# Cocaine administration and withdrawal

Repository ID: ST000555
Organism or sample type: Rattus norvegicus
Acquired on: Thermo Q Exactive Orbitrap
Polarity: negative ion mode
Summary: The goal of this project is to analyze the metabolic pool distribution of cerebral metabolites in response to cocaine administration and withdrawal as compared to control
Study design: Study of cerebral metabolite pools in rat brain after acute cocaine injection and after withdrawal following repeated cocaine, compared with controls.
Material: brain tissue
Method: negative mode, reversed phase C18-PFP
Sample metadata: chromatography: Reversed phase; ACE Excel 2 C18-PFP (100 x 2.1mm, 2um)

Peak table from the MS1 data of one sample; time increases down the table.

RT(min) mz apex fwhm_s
5.00 480.3 6.9e3 4
5.00 582.3 6.3e3 8
5.00 991.5 6.0e3 4
5.00 346.6 5.8e3 3
5.01 758.3 3.7e4 2
5.01 876.0 2.1e4 2
5.01 343.4 1.6e4 3
5.01 834.0 1.4e4 2
5.01 511.1 1.4e4 4
5.01 780.6 8.9e3 3
5.01 355.1 8.7e3 2
5.01 786.6 8.7e3 2
5.01 879.4 8.5e3 4
5.01 510.3 7.5e3 5
5.01 873.9 6.7e3 4
5.01 551.1 6.5e3 5
5.01 161.1 6.3e3 6
5.01 257.2 3.2e4 2
5.01 816.4 3.0e4 2
5.01 239.2 2.6e4 2
5.01 292.1 2.1e4 2
5.01 915.2 1.6e4 2
5.01 505.1 1.1e4 2
5.01 944.6 9.2e3 3
5.01 453.3 8.9e3 5
5.01 437.3 8.6e3 3
5.01 875.1 7.2e3 2
5.01 219.2 6.8e3 2
5.01 557.3 6.6e3 7
5.02 447.2 3.6e4 2
5.02 539.1 1.9e4 2
5.02 429.3 1.6e4 3
5.02 980.8 1.5e4 2
5.02 211.2 1.5e4 3
5.02 859.4 1.2e4 3
5.02 465.3 1.0e4 4
5.02 904.2 9.2e3 7
5.02 574.7 9.1e3 3
5.02 217.3 8.7e3 3
5.02 596.8 8.2e3 3
